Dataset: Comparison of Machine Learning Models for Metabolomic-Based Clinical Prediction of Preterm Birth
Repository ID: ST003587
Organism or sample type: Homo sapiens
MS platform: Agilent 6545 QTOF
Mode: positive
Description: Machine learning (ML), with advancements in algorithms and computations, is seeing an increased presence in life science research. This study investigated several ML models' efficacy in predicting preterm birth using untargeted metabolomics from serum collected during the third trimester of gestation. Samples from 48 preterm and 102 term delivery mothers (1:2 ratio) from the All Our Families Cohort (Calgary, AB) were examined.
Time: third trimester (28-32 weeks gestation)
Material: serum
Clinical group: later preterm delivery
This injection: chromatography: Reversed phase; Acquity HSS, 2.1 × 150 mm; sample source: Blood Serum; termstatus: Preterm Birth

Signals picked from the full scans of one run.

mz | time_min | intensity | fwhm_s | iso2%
280.018 | 6.03 | 1.1e3 | 3 | -
295.151 | 6.03 | 1.0e3 | 4 | -
219.099 | 6.04 | 6.3e2 | 7 | -
458.331 | 6.06 | 5.6e2 | 10 | -
257.136 | 6.06 | 5.0e2 | 8 | -
203.104 | 6.06 | 2.1e3 | 4 | -
177.148 | 6.07 | 7.2e2 | 4 | -
295.189 | 6.07 | 6.9e2 | 4 | -
261.105 | 6.07 | 7.1e2 | 4 | -
309.130 | 6.08 | 1.5e3 | 3 | -
163.568 | 6.09 | 5.8e2 | 5 | -
713.428 | 6.09 | 4.2e2 | 6 | -
229.143 | 6.09 | 2.8e3 | 3 | -
291.118 | 6.09 | 7.8e2 | 5 | -
368.209 | 6.10 | 8.5e2 | 6 | -
247.153 | 6.10 | 6.2e2 | 4 | -
237.146 | 6.11 | 1.5e3 | 6 | -
317.193 | 6.11 | 9.1e2 | 4 | -
244.026 | 6.11 | 5.7e2 | 4 | -
239.162 | 6.12 | 1.8e3 | 4 | -
239.089 | 6.12 | 2.3e3 | 3 | -
271.151 | 6.14 | 1.8e3 | 4 | -
341.163 | 6.14 | 9.5e2 | 2 | -
390.222 | 6.14 | 8.3e2 | 6 | -
255.120 | 6.14 | 4.9e2 | 5 | -
225.110 | 6.15 | 9.9e2 | 4 | -
146.980 | 6.15 | 4.9e2 | 91 | -
88.509 | 6.15 | 4.4e2 | 7 | -
202.100 | 6.16 | 1.2e3 | 3 | -
339.177 | 6.16 | 5.3e2 | 5 | -
433.239 | 6.16 | 4.6e2 | 11 | -
182.117 | 6.16 | 5.8e2 | 3 | -
502.357 | 6.16 | 5.3e2 | 9 | -
224.081 | 6.16 | 5.1e2 | 3 | -
296.147 | 6.18 | 4.8e2 | 5 | -
177.007 | 6.18 | 5.4e2 | 81 | -
222.118 | 6.18 | 5.4e2 | 3 | -
285.095 | 6.19 | 1.6e3 | 4 | -
125.096 | 6.19 | 4.3e2 | 3 | -
412.235 | 6.19 | 5.2e2 | 7 | -
